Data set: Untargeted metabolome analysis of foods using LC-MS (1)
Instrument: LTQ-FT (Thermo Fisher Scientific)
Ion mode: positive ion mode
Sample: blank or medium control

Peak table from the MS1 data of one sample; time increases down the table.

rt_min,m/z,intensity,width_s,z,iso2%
5.06,789.200,5.4e3,14,-,-
5.06,552.447,4.9e3,14,-,-
5.06,424.963,3.9e3,14,-,-
5.06,394.606,3.4e3,26,-,-
5.06,502.225,2.7e3,14,-,-
5.06,483.720,2.7e3,90,-,-
5.06,920.718,2.7e3,26,-,-
5.13,199.988,3.3e3,18,-,-
5.13,789.178,3.2e3,16,-,-
5.16,227.982,3.6e3,16,-,-
5.16,172.169,2.6e3,10,-,-
5.27,1381.025,2.8e3,19,-,-
5.27,460.370,2.5e3,26,-,-
5.30,249.206,3.0e3,20,-,-
5.30,424.947,2.5e3,20,-,-
5.33,613.801,4.3e3,21,-,-
5.33,690.522,4.3e3,23,-,-
5.33,227.983,4.1e3,20,-,-
5.40,172.169,3.0e3,21,-,-
5.40,199.988,3.0e3,20,-,-
5.43,690.535,5.5e3,27,-,-
5.43,613.809,4.9e3,27,-,-
5.43,789.182,3.9e3,14,-,-
5.50,394.611,2.7e3,14,-,-
5.54,392.287,3.4e3,142,-,-
5.54,325.210,2.8e3,29,-,-
5.57,690.509,4.5e3,12,-,-
5.57,613.787,4.4e3,12,-,-
5.57,552.412,2.9e3,23,-,-
5.60,690.556,5.0e3,14,-,-
5.60,789.199,3.7e3,18,-,-
5.60,424.964,2.7e3,21,-,-
5.64,249.206,3.6e3,66,-,-
5.67,325.210,2.5e3,19,-,-
5.71,613.799,3.2e3,13,-,-
5.74,394.593,2.8e3,6,-,-
5.78,227.982,3.7e3,30,-,-
5.81,690.543,5.5e3,38,-,-
5.81,613.816,5.3e3,30,-,-
5.81,789.181,3.8e3,11,-,-
5.81,424.952,2.8e3,22,-,-
5.81,394.599,2.8e3,38,-,-
5.81,1381.016,2.5e3,19,-,-
5.89,199.987,3.1e3,26,-,-
5.96,613.794,4.5e3,30,-,-
6.00,690.518,4.8e3,9,-,-
6.00,552.417,2.8e3,26,-,-
6.04,613.826,4.6e3,20,-,-
6.04,552.441,3.1e3,28,-,-
6.11,613.813,4.5e3,11,-,-
6.11,199.988,3.0e3,17,-,-
6.25,552.423,3.2e3,42,-,-
6.25,394.592,2.8e3,37,-,-
6.25,1380.993,2.6e3,28,-,-
6.29,325.210,2.4e3,24,-,-
6.43,613.810,4.2e3,18,-,-
6.43,789.168,3.6e3,24,-,-
6.43,199.988,2.6e3,13,-,-
6.51,227.983,3.4e3,81,-,-
6.58,613.788,4.9e3,11,-,-
6.58,552.411,3.4e3,13,-,-
6.58,424.936,2.8e3,35,-,-
6.62,287.221,2.5e3,55,-,-
6.73,199.987,3.1e3,69,-,-
6.76,613.814,5.3e3,9,-,-
6.76,690.538,5.3e3,9,-,-
6.76,789.182,3.5e3,9,-,-
6.76,552.433,3.4e3,17,-,-
6.76,394.601,2.8e3,13,-,-
6.83,690.511,3.6e3,9,-,-
6.83,613.790,3.1e3,11,-,-
6.98,789.166,3.5e3,33,-,-
6.98,325.210,2.6e3,24,-,-
7.06,613.794,4.6e3,18,-,-
7.06,690.512,4.3e3,20,-,-
7.06,789.147,3.2e3,11,-,-
7.06,552.417,2.7e3,18,-,-
7.06,424.937,2.5e3,13,-,-
7.17,613.804,4.9e3,35,-,-
7.17,552.426,3.2e3,22,-,-
7.17,394.594,2.6e3,75,-,-
7.24,690.528,5.0e3,13,-,-
7.24,249.206,3.7e3,55,-,-
7.24,1381.005,3.0e3,24,-,-
7.28,690.554,3.0e3,29,-,-
7.31,613.823,4.0e3,24,-,-
7.31,227.983,3.1e3,22,-,-
7.35,690.543,4.9e3,20,-,-
7.35,789.188,3.8e3,13,-,-
7.35,552.440,3.2e3,24,-,-
7.35,424.957,2.9e3,20,-,-
7.38,1381.029,2.5e3,17,-,-
7.50,249.206,3.5e3,14,-,-
7.61,424.945,2.8e3,23,-,-
7.65,394.595,2.7e3,18,-,-
7.65,227.983,2.6e3,38,-,-
7.72,249.206,3.3e3,36,-,-
7.72,1381.007,2.7e3,83,-,-
7.76,789.195,3.3e3,15,-,-
7.76,199.987,3.0e3,55,-,-
7.76,552.436,2.5e3,9,-,-
7.83,552.432,3.3e3,10,-,-
7.83,424.953,2.8e3,59,-,-
7.83,394.600,2.6e3,65,-,-
7.93,690.558,4.9e3,12,-,-
7.93,613.831,4.8e3,14,-,-
7.93,789.207,3.7e3,12,-,-
7.93,552.450,3.1e3,8,-,-
7.93,424.965,2.8e3,16,-,-
7.93,394.610,2.5e3,18,-,-
8.00,690.545,4.9e3,16,-,-
8.00,613.820,4.7e3,16,-,-
8.00,552.440,3.2e3,16,-,-
8.00,394.605,2.5e3,21,-,-
8.00,1381.064,2.5e3,18,-,-
8.20,690.528,5.0e3,44,-,-
8.20,789.171,3.5e3,52,-,-
8.20,394.593,2.6e3,30,-,-
8.20,424.943,2.6e3,23,-,-
8.24,613.793,4.6e3,34,-,-
8.24,552.423,3.3e3,38,-,-
8.49,789.183,3.8e3,28,-,-
8.49,552.436,3.6e3,9,-,-
8.59,690.510,4.5e3,28,-,-
8.59,789.149,3.2e3,13,-,-
8.59,552.414,2.9e3,32,-,-
8.59,394.583,2.6e3,19,-,-
8.63,287.221,2.6e3,32,-,-
8.71,249.206,3.1e3,17,1,-
8.81,789.173,3.5e3,21,-,-
8.81,552.429,3.4e3,21,-,-
8.81,424.947,3.0e3,13,-,-
8.91,690.545,4.9e3,11,-,-
8.91,613.821,4.7e3,11,-,-
8.91,789.192,3.3e3,17,-,-
8.91,552.443,3.0e3,17,-,-
8.95,199.988,4.3e3,41,-,-
8.95,227.983,4.0e3,45,-,-
8.99,613.791,4.1e3,13,-,-
8.99,392.287,3.5e3,357,-,-
8.99,249.206,2.9e3,43,-,-
9.06,789.176,3.7e3,23,-,-
9.10,690.505,4.4e3,22,-,-
9.10,613.782,4.3e3,15,-,-
9.10,424.930,2.5e3,15,-,-
9.10,394.579,2.5e3,13,-,-
9.17,613.811,4.9e3,21,-,-
9.17,552.429,3.3e3,50,-,-
9.17,199.987,2.6e3,19,-,-
9.17,394.597,2.6e3,26,-,-
9.24,613.803,5.0e3,28,-,-
9.24,789.167,3.5e3,19,-,-
9.24,552.425,3.4e3,21,-,-
9.27,690.528,5.4e3,26,-,-
9.35,690.514,5.1e3,15,-,-
9.38,424.934,2.9e3,13,-,-
9.38,1380.969,2.7e3,17,-,-
9.41,789.157,3.4e3,59,-,-
9.45,552.401,2.6e3,11,-,-
9.49,690.507,5.3e3,17,-,-
9.49,613.787,5.2e3,24,-,-
9.49,552.411,3.5e3,35,-,-
9.49,227.983,3.3e3,55,-,-
9.49,424.935,3.0e3,9,-,-
9.56,199.988,3.0e3,47,-,-
9.60,249.206,3.2e3,35,-,-
9.89,690.517,4.7e3,18,-,-
9.97,690.544,3.3e3,11,-,-
9.97,613.822,3.3e3,11,-,-
10.00,789.180,3.3e3,20,-,-
10.04,613.812,4.2e3,18,-,-
10.08,249.206,2.8e3,18,-,-
10.16,690.494,4.2e3,20,-,-
10.27,552.406,2.9e3,18,-,-
10.30,690.507,4.2e3,22,-,-
10.30,613.787,4.1e3,20,-,-
10.30,789.149,3.3e3,22,-,-
10.30,424.935,2.5e3,17,-,-
10.38,613.816,3.7e3,9,-,-
10.60,613.814,4.1e3,13,-,-
10.60,424.949,2.6e3,13,-,-
10.60,394.596,2.6e3,46,-,-
10.63,613.805,4.5e3,15,-,-
10.63,552.428,2.9e3,11,-,-
10.67,690.528,4.5e3,15,-,-
10.67,424.943,2.7e3,65,-,-
10.70,552.435,2.7e3,11,-,-
10.74,249.206,2.7e3,30,-,-
10.78,690.508,4.2e3,22,-,-
10.78,613.787,4.1e3,19,-,-
10.78,552.410,2.8e3,20,-,-
10.84,690.516,4.7e3,22,-,-
10.84,789.163,3.4e3,30,-,-
10.84,552.418,3.0e3,18,-,-
10.88,789.151,3.2e3,17,-,-
10.92,613.795,4.6e3,22,-,-
10.95,249.206,2.7e3,20,-,-
10.99,690.528,5.3e3,62,-,-
10.99,613.805,5.0e3,22,-,-
10.99,199.988,4.6e3,18,-,-
10.99,227.982,4.5e3,11,-,-
10.99,789.173,3.5e3,13,-,-
10.99,1381.007,2.7e3,13,-,-
11.03,199.987,3.9e3,11,-,-
11.07,690.543,4.1e3,15,-,-
11.07,613.821,3.4e3,13,-,-
11.07,325.210,3.2e3,48,-,-
11.10,613.816,3.9e3,15,-,-
11.10,552.438,2.5e3,15,-,-
11.17,394.590,2.4e3,52,-,-
11.21,789.160,3.0e3,30,-,-
11.28,690.507,4.9e3,13,-,-
11.28,613.787,4.6e3,11,-,-
11.28,789.145,3.4e3,9,-,-
11.28,552.411,2.9e3,17,-,-
11.28,424.936,2.8e3,17,-,-
11.28,394.583,2.8e3,9,-,-
11.39,613.779,3.1e3,11,-,-
11.39,690.496,3.1e3,13,-,-
11.54,690.518,4.2e3,15,-,-
11.54,613.797,3.8e3,22,-,-
11.57,613.784,4.3e3,15,-,-
11.61,789.143,3.2e3,11,-,-
11.68,613.818,3.5e3,13,-,-
11.71,249.206,3.1e3,57,-,-
11.75,394.592,2.5e3,40,-,-
11.79,613.811,4.0e3,9,-,-
11.87,690.542,4.1e3,21,-,-
11.91,325.210,2.6e3,16,-,-
11.91,424.945,2.5e3,21,-,-
11.99,613.781,3.3e3,14,-,-
12.06,690.517,4.4e3,16,-,-
12.06,613.795,4.3e3,12,-,-
12.06,552.418,3.1e3,19,-,-
12.06,394.587,2.5e3,21,-,-
12.10,227.983,2.7e3,48,-,-
12.14,789.171,2.9e3,10,-,-
12.14,325.210,2.6e3,14,-,-
12.19,249.205,2.6e3,26,-,-
12.30,199.988,3.4e3,26,-,-
12.46,613.819,3.8e3,19,-,-
12.46,690.545,3.8e3,17,-,-
12.46,552.439,2.6e3,10,-,-
12.54,613.810,3.9e3,15,-,-
12.54,325.210,2.5e3,24,-,-
12.54,552.433,2.5e3,20,-,-
12.58,227.982,4.7e3,39,-,-
12.67,690.533,4.4e3,24,-,-
12.67,249.206,3.2e3,19,-,-
12.67,1121.994,2.6e3,693,-,-
12.71,394.584,2.5e3,24,-,-
12.75,690.507,4.5e3,24,-,-
12.75,199.987,4.5e3,27,-,-
12.75,789.150,3.4e3,47,-,-
12.91,325.210,2.5e3,16,-,-
12.94,690.497,4.6e3,18,-,-
12.94,613.779,4.5e3,33,-,-
12.94,789.137,3.4e3,26,-,-
12.94,552.403,2.7e3,26,-,-
13.06,325.210,2.4e3,21,-,-
13.17,690.514,4.7e3,26,-,-
13.22,613.791,4.8e3,42,-,-
13.22,424.937,2.7e3,19,-,-
13.22,394.586,2.7e3,17,-,-
13.33,613.835,4.7e3,7,-,-
13.33,199.988,3.7e3,17,-,-
13.33,789.206,3.1e3,19,-,-
13.33,199.987,2.5e3,14,-,-
13.49,613.796,5.1e3,22,-,-
13.49,562.070,4.9e3,577,-,-
13.49,690.517,4.8e3,13,-,-
13.49,610.565,3.6e3,577,-,-
13.49,552.425,3.6e3,33,-,-
13.49,552.415,3.2e3,39,-,-
13.49,1381.000,3.0e3,33,-,-
13.49,424.942,2.8e3,34,-,-
13.52,516.972,4.9e3,579,-,-
13.52,519.209,4.9e3,577,-,-
13.52,224.011,4.0e3,22,-,-
13.52,1122.354,3.8e3,70,-,-
13.52,481.132,3.7e3,577,-,-
13.52,1125.865,3.1e3,72,-,-
13.52,518.461,3.0e3,577,-,-
13.52,249.206,3.0e3,18,-,-
13.52,182.984,2.8e3,13,-,-
13.52,394.597,2.7e3,33,-,-
13.56,224.012,4.6e3,31,-,-
13.56,789.169,4.2e3,48,-,-
13.56,424.947,3.0e3,31,-,-
13.56,613.689,3.0e3,577,-,-
13.59,690.535,6.1e3,38,-,-
13.59,789.184,4.5e3,43,-,-
13.59,424.952,3.2e3,25,-,-
13.59,182.985,3.1e3,31,-,-
13.59,460.363,2.8e3,34,-,-
13.63,392.287,3.4e3,24,-,-
13.70,613.821,4.9e3,15,-,-
13.70,1381.037,3.2e3,34,-,-
13.78,690.523,5.3e3,16,-,-
13.81,394.591,2.9e3,9,-,-
13.85,552.433,4.3e3,41,-,-
13.85,424.955,3.7e3,37,-,-
13.85,394.601,3.4e3,27,-,-
13.85,502.213,2.7e3,41,-,-
13.89,249.206,3.1e3,32,-,-
13.97,394.594,2.5e3,41,-,-
14.01,552.440,3.3e3,40,-,-
14.09,613.828,2.7e3,24,-,-
14.13,690.500,3.4e3,14,-,-
14.17,613.794,4.6e3,22,-,-
14.17,249.206,3.0e3,27,-,-
14.21,552.415,3.0e3,20,-,-
14.37,690.517,4.6e3,25,-,-
14.37,789.158,3.4e3,24,-,-
14.50,613.809,3.8e3,25,-,-
14.58,552.444,3.2e3,30,-,-
14.62,789.194,3.1e3,20,-,-
14.62,394.605,2.5e3,17,-,-
14.66,613.821,4.7e3,20,-,-
14.66,424.958,2.6e3,20,-,-
14.83,394.591,2.5e3,15,-,-
14.87,690.526,4.5e3,42,-,-
14.87,613.799,4.3e3,18,-,-
14.87,552.421,3.1e3,35,-,-
14.91,1380.999,2.5e3,37,-,-
14.99,325.210,2.7e3,64,-,-
15.03,613.821,3.8e3,7,-,-
15.03,552.438,2.5e3,10,-,-
15.07,613.808,3.3e3,10,-,-
15.20,789.138,2.6e3,13,-,-
15.24,613.781,3.4e3,17,-,-
15.28,613.793,4.8e3,22,-,-
15.28,552.411,3.2e3,15,-,-
15.32,424.935,2.6e3,15,-,-
15.32,394.584,2.5e3,17,-,-
15.40,690.525,4.3e3,24,-,-
15.40,613.801,4.3e3,54,-,-
15.40,690.543,2.5e3,15,-,-
15.49,613.781,4.0e3,10,-,-
15.49,690.500,4.0e3,10,-,-
15.52,424.946,2.5e3,22,-,-
15.73,690.531,4.5e3,12,-,-
15.73,613.809,4.4e3,10,-,-
15.73,552.425,3.1e3,34,-,-
15.85,613.786,4.0e3,12,-,-
15.85,789.145,3.0e3,8,-,-
15.89,690.520,3.8e3,15,-,-
15.93,552.434,2.6e3,27,-,-
15.98,690.539,4.2e3,15,-,-
15.98,789.181,3.2e3,15,-,-
16.10,392.287,3.7e3,373,-,-
16.14,690.550,4.0e3,32,-,-
16.18,613.823,4.2e3,20,-,-
16.18,789.196,2.9e3,32,-,-
16.26,613.803,4.2e3,13,-,-
16.35,690.523,4.1e3,15,-,-
16.35,613.799,4.1e3,15,-,-
16.35,552.422,2.9e3,17,-,-
16.55,613.838,3.7e3,12,-,-
16.55,552.456,2.5e3,12,-,-
16.63,690.576,4.1e3,15,-,-
16.63,613.848,4.0e3,10,-,-
16.63,789.229,3.0e3,17,-,-
16.63,552.465,2.8e3,10,-,-
16.80,789.195,2.9e3,17,-,-
16.96,690.509,4.3e3,15,-,-
16.96,424.935,2.7e3,22,-,-
17.09,552.430,2.7e3,32,-,-
17.17,613.796,4.2e3,17,-,-
17.17,789.162,3.1e3,36,-,-
17.21,690.517,4.2e3,19,-,-
17.21,552.418,2.8e3,14,-,-
17.21,424.940,2.5e3,20,-,-
17.25,325.210,2.7e3,24,-,-
17.29,613.810,3.5e3,27,-,-
17.36,613.775,4.0e3,22,-,-
17.40,690.504,4.2e3,14,-,-
17.40,789.143,3.1e3,34,-,-
17.40,552.407,2.8e3,41,-,-
17.45,249.206,2.6e3,17,-,-
17.53,613.765,3.8e3,15,-,-
17.57,690.486,4.2e3,10,-,-
17.57,552.398,2.6e3,29,-,-
17.65,227.983,2.6e3,27,-,-
17.73,249.206,2.5e3,27,-,-
17.77,325.210,2.9e3,15,-,-
18.02,690.521,4.0e3,35,-,-
18.02,613.807,3.7e3,10,-,-
18.02,552.428,2.7e3,15,-,-
18.15,552.403,2.9e3,23,-,-
18.15,325.210,2.6e3,25,-,-
18.23,1221.987,2.7e3,948,-,-
18.35,789.149,3.1e3,27,-,-
18.39,613.812,3.8e3,17,-,-
18.39,552.433,2.7e3,15,-,-
18.44,690.533,3.9e3,20,-,-
18.56,424.933,2.6e3,54,-,-
18.60,690.493,3.4e3,20,-,-
18.60,613.774,3.2e3,15,-,-
18.72,552.413,2.7e3,19,-,-
